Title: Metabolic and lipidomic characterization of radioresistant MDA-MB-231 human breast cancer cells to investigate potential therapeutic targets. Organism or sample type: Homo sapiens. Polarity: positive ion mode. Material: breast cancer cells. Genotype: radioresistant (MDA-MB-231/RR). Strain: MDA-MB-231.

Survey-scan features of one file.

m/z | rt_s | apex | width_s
718.5 | 9 | 2.5e4 | 2
627.2 | 9 | 2.5e4 | 3
1035.7 | 9 | 2.4e4 | 2
480.6 | 9 | 2.0e4 | 3
614.1 | 9 | 1.9e4 | 3
785.2 | 9 | 3.5e4 | 3
718.4 | 9 | 2.7e4 | 7
687.4 | 9 | 2.3e4 | 11
894.2 | 9 | 2.2e4 | 1
642.2 | 9 | 2.0e4 | 4
623.3 | 9 | 2.0e4 | 7
576.4 | 9 | 3.4e4 | 4
1072.5 | 9 | 2.1e4 | 1
747.5 | 9 | 2.1e4 | 4
594.5 | 10 | 4.2e4 | 10
760.0 | 10 | 3.2e4 | 2
703.2 | 10 | 2.5e4 | 4
730.7 | 10 | 2.2e4 | 3
704.8 | 10 | 2.1e4 | 2
749.4 | 10 | 2.1e4 | 2
816.7 | 10 | 3.9e4 | 12
563.3 | 10 | 3.7e4 | 2
608.7 | 10 | 3.5e4 | 10
792.3 | 10 | 2.3e4 | 5
600.5 | 10 | 2.1e4 | 1
611.6 | 10 | 3.0e4 | 7
768.7 | 10 | 2.7e4 | 3
627.6 | 10 | 2.1e4 | 2
841.3 | 10 | 2.1e4 | 2
895.9 | 10 | 3.4e4 | 6
508.6 | 10 | 2.9e4 | 6
795.3 | 10 | 2.6e4 | 4
623.4 | 10 | 2.5e4 | 2
775.3 | 10 | 2.5e4 | 4
1033.9 | 10 | 2.5e4 | 15
626.8 | 10 | 2.2e4 | 12
642.9 | 10 | 2.0e4 | 2
746.6 | 10 | 3.4e4 | 3
772.7 | 10 | 2.6e4 | 9
640.1 | 10 | 2.4e4 | 5
1015.2 | 10 | 2.0e4 | 3
734.6 | 10 | 3.3e4 | 6
782.5 | 10 | 3.2e4 | 4
815.0 | 10 | 3.1e4 | 13
798.7 | 10 | 3.0e4 | 2
586.0 | 10 | 2.9e4 | 8
613.0 | 10 | 2.9e4 | 3
706.5 | 10 | 2.6e4 | 3
1042.0 | 10 | 2.2e4 | 4
624.6 | 10 | 2.1e4 | 8
596.7 | 10 | 2.0e4 | 2
820.8 | 10 | 3.7e4 | 5
768.4 | 10 | 3.0e4 | 6
895.1 | 10 | 3.0e4 | 3
762.8 | 10 | 3.0e4 | 2
504.5 | 10 | 2.6e4 | 1
796.8 | 10 | 2.3e4 | 8
790.5 | 10 | 2.2e4 | 1
986.7 | 10 | 2.2e4 | 2
805.2 | 11 | 3.6e4 | 4
576.8 | 11 | 3.5e4 | 7
1035.9 | 11 | 3.5e4 | 8
799.1 | 11 | 3.5e4 | 5
563.7 | 11 | 2.4e4 | 1
537.2 | 11 | 2.0e4 | 3
623.0 | 11 | 2.0e4 | 4
816.6 | 11 | 3.1e4 | 1
772.6 | 11 | 2.6e4 | 1
777.3 | 11 | 2.3e4 | 6
836.0 | 11 | 2.1e4 | 11
1028.1 | 11 | 2.1e4 | 1
719.5 | 11 | 1.9e4 | 5
592.7 | 11 | 3.4e4 | 9
776.6 | 11 | 2.2e4 | 3
684.0 | 11 | 2.2e4 | 5
811.3 | 11 | 2.7e4 | 5
615.1 | 11 | 2.3e4 | 4
599.3 | 11 | 2.0e4 | 2
578.4 | 11 | 4.0e4 | 8
762.5 | 11 | 3.4e4 | 9
814.6 | 11 | 2.3e4 | 2
810.5 | 11 | 2.6e4 | 4
986.4 | 11 | 2.5e4 | 5
795.8 | 11 | 2.4e4 | 8
1042.4 | 11 | 2.0e4 | 2
790.3 | 11 | 2.9e4 | 4
595.4 | 11 | 2.8e4 | 1
772.6 | 11 | 2.1e4 | 2
732.9 | 11 | 3.4e4 | 1
1035.5 | 11 | 3.2e4 | 12
835.0 | 11 | 2.4e4 | 7
641.2 | 11 | 2.4e4 | 6
625.8 | 11 | 2.2e4 | 10
795.9 | 11 | 2.1e4 | 2
804.8 | 12 | 3.7e4 | 3
704.5 | 12 | 3.0e4 | 4
758.0 | 12 | 2.6e4 | 2
508.7 | 12 | 2.6e4 | 7
719.5 | 12 | 2.2e4 | 8
639.2 | 12 | 2.1e4 | 8
1044.3 | 12 | 2.0e4 | 6
809.5 | 12 | 2.6e4 | 8
827.1 | 12 | 2.2e4 | 3
746.4 | 12 | 3.6e4 | 9
792.3 | 12 | 3.0e4 | 2
641.8 | 12 | 2.2e4 | 1
480.5 | 12 | 2.0e4 | 3
631.3 | 12 | 1.9e4 | 3
611.0 | 12 | 4.2e4 | 5
563.3 | 12 | 3.2e4 | 1
805.5 | 12 | 2.7e4 | 1
721.3 | 12 | 2.6e4 | 9
894.5 | 12 | 2.3e4 | 9
580.1 | 12 | 2.3e4 | 8
610.7 | 12 | 4.0e4 | 3
820.5 | 12 | 3.0e4 | 1
775.0 | 12 | 2.8e4 | 2
537.0 | 12 | 2.5e4 | 3
1169.1 | 12 | 2.4e4 | 1
627.2 | 12 | 2.1e4 | 4
828.5 | 12 | 2.0e4 | 3
620.9 | 12 | 2.0e4 | 1
811.5 | 12 | 2.0e4 | 8
484.9 | 12 | 2.0e4 | 3
1072.3 | 12 | 2.0e4 | 2
825.2 | 12 | 3.1e4 | 3
806.3 | 12 | 2.7e4 | 3
824.2 | 12 | 2.5e4 | 8
974.9 | 12 | 2.4e4 | 1
747.4 | 12 | 2.4e4 | 6
922.6 | 12 | 2.3e4 | 1
1040.6 | 12 | 2.1e4 | 3
735.4 | 12 | 2.1e4 | 9
730.4 | 12 | 2.1e4 | 7
576.9 | 12 | 3.5e4 | 3
762.5 | 12 | 3.2e4 | 2
797.8 | 12 | 2.9e4 | 5
627.5 | 12 | 2.0e4 | 1
897.2 | 13 | 3.0e4 | 4
843.1 | 13 | 2.4e4 | 3
626.4 | 13 | 2.1e4 | 7
671.1 | 13 | 2.0e4 | 3
849.2 | 13 | 2.0e4 | 2
706.5 | 13 | 3.0e4 | 5
592.2 | 13 | 2.6e4 | 1
687.7 | 13 | 2.2e4 | 2
733.8 | 13 | 2.2e4 | 0
615.0 | 13 | 2.1e4 | 5
816.7 | 13 | 3.8e4 | 13
609.1 | 13 | 3.5e4 | 6
584.7 | 13 | 2.9e4 | 3
772.8 | 13 | 2.3e4 | 3
575.6 | 13 | 2.8e4 | 1
832.0 | 13 | 2.8e4 | 8
796.6 | 13 | 2.2e4 | 4
677.0 | 13 | 2.1e4 | 4
595.5 | 13 | 2.1e4 | 1
945.0 | 13 | 1.9e4 | 3
808.5 | 13 | 3.3e4 | 6
735.6 | 13 | 2.1e4 | 11
576.4 | 13 | 3.4e4 | 3
825.0 | 13 | 2.6e4 | 9
824.8 | 13 | 2.3e4 | 1
793.4 | 13 | 2.1e4 | 3
987.5 | 13 | 2.0e4 | 5
724.3 | 13 | 2.0e4 | 2
1036.2 | 13 | 2.9e4 | 1
730.5 | 13 | 2.7e4 | 2
835.2 | 13 | 2.3e4 | 2
768.6 | 13 | 2.3e4 | 2
591.8 | 13 | 2.2e4 | 1
1038.1 | 13 | 2.1e4 | 2
767.4 | 13 | 2.1e4 | 3
564.2 | 14 | 2.9e4 | 9
564.1 | 14 | 2.6e4 | 11
744.4 | 14 | 2.6e4 | 3
480.8 | 14 | 2.5e4 | 2
687.3 | 14 | 2.3e4 | 5
1034.1 | 14 | 2.3e4 | 3
831.4 | 14 | 2.2e4 | 4
1026.8 | 14 | 2.1e4 | 1
770.5 | 14 | 1.9e4 | 4
782.6 | 14 | 3.8e4 | 5
895.0 | 14 | 3.4e4 | 3
796.3 | 14 | 3.0e4 | 14
595.6 | 14 | 2.7e4 | 4
1168.3 | 14 | 2.4e4 | 8
719.4 | 14 | 2.3e4 | 7
623.6 | 14 | 2.0e4 | 2
613.0 | 14 | 2.2e4 | 5
1037.9 | 14 | 2.1e4 | 4
1029.9 | 14 | 2.0e4 | 1
814.3 | 14 | 1.9e4 | 2
733.4 | 14 | 3.9e4 | 6
593.8 | 14 | 2.5e4 | 1
1042.4 | 14 | 2.4e4 | 2
791.3 | 14 | 2.4e4 | 12
986.1 | 14 | 2.3e4 | 5
671.6 | 14 | 2.0e4 | 3
810.5 | 14 | 3.4e4 | 3
